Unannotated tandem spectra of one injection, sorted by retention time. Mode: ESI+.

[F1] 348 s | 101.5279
56.9655 100%
59.0610 3%
70.0131 16%
79.0183 50%
88.0235 17%

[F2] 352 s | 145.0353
60.9871 3%
62.9297 3%
78.9976 6%
97.0079 13%
104.0087 4%
121.9662 10%
122.0193 100%
145.0351 21%

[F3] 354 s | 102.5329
56.9655 100%
70.0130 13%
79.0183 41%
88.0235 21%

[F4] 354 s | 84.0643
56.0502 100%

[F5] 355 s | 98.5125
56.9655 100%
70.0658 3%

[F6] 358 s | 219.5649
53.0393 5%
55.0550 3%
56.9655 23%
57.0707 4%
69.0706 3%
95.0495 11%
105.0338 100%
105.0700 4%
106.0372 5%
159.1169 4%
163.0275 6%
179.0015 6%
187.0280 6%
197.0121 25%
201.1639 3%
215.0224 8%

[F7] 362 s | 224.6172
56.9655 100%
57.0705 3%
97.9917 14%
101.9503 6%
105.0339 7%
140.0489 4%
149.0541 10%
160.9875 3%
161.0968 3%
169.1012 11%
172.0824 22%
178.9629 3%
178.9769 27%
181.0874 22%
181.1014 6%
184.0911 3%
190.0930 39%
195.0980 12%
195.1168 15%
201.9939 18%
204.1037 29%
209.1322 4%
213.1088 69%

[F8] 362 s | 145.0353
60.9871 4%
62.9297 6%
78.9977 5%
97.0080 14%
104.0087 4%
121.9662 11%
122.0193 100%
145.0351 21%

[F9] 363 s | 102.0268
56.9655 100%
70.0132 12%
79.0183 48%
88.0235 24%

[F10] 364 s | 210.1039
56.9655 40%
84.9602 37%
86.9560 8%
86.9644 6%
102.9706 3%
158.9701 5%
161.9578 3%
166.9504 3%
174.0982 4%
175.9555 17%
176.9805 77%
184.9608 13%
186.9648 100%
187.0882 11%
194.9911 7%
199.1476 6%
199.9967 9%
204.9756 14%

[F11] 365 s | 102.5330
56.9655 100%
70.0130 11%
79.0184 40%
88.0236 20%

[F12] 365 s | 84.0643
56.0502 100%

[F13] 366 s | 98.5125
56.9655 100%

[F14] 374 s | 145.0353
60.9872 5%
62.9297 6%
78.9976 6%
97.0079 14%
121.9662 16%
122.0193 100%
145.0352 23%

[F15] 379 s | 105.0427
52.0168 25%
53.0394 43%
60.9584 71%
79.0548 72%
95.0498 49%
96.9072 36%
103.0543 100%
105.0451 61%

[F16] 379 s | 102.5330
56.9655 100%
70.0131 13%
79.0184 35%
88.0236 14%

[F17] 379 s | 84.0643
56.0502 100%

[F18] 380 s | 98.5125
56.9655 100%

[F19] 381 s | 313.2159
91.0546 6%
93.0702 5%
95.0858 5%
105.0701 6%
119.0857 6%
121.1015 5%
129.0701 3%
130.0777 5%
131.0856 6%
143.0856 5%
145.1011 100%
147.1167 7%
157.1013 4%
159.1165 5%
171.1167 6%
185.0957 5%
197.1323 6%
211.1471 3%
238.1719 5%
253.1949 9%
298.0827 7%
313.2148 94%

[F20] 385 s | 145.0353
60.9872 4%
62.9297 9%
78.9975 6%
97.0080 12%
104.0088 5%
121.9662 21%
122.0193 100%
145.0351 24%

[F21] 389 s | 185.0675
56.9655 13%
84.9602 100%
91.0547 84%
102.9705 15%
111.0806 4%
116.0021 3%
116.9721 5%
117.9798 3%
123.0281 4%
125.9864 10%
132.0329 3%
134.0124 3%
143.9967 12%
153.0460 9%
162.0074 10%
162.0513 22%
167.0131 4%
171.0565 8%

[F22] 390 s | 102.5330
56.9655 100%
70.0131 12%
79.0184 37%
88.0236 15%

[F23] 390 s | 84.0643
51.9316 5%
56.0502 100%
77.9055 5%

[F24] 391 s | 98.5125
56.9655 100%
57.0454 5%

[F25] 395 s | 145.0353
60.9871 3%
62.9297 13%
78.9974 6%
84.9602 3%
97.0079 11%
103.9559 3%
104.0087 4%
121.9662 24%
122.0193 100%
145.0350 22%

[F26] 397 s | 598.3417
56.9655 21%
84.9601 100%
102.9705 15%
107.0856 4%
125.9869 3%
309.1369 11%
323.1522 9%
327.1485 10%
329.1620 8%
341.1626 12%
467.2748 3%
475.2882 10%
481.2969 3%
493.2987 31%
511.3080 45%
513.3242 10%
529.3188 82%
531.3380 26%
534.3239 11%
547.3304 24%
552.3356 25%
554.3499 9%
557.3127 51%
570.3428 4%
575.3238 84%
593.3366 9%
598.3392 46%

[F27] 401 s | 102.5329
56.9655 100%
70.0132 12%
79.0184 44%
88.0236 16%

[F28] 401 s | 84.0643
56.0502 100%

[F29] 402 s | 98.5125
56.9655 100%
57.0455 6%

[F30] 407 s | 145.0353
60.9871 4%
62.9297 17%
70.1022 4%
78.9976 5%
84.9601 4%
97.0080 13%
103.9559 4%
104.0089 5%
121.9663 35%
122.0193 100%
140.0302 3%
145.0351 25%

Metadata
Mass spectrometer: Q Exactive Plus
This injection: method: C18 reverse phase, positive mode, Q Exactive Plus; material: backyard soil; state: CA; setting: city: Ladera Ranch; extract: methanol/dichloromethane/ethyl acetate/acetonitrile 1:1:1:1
Title: Universtiy of Oklahoma USA soils 2019
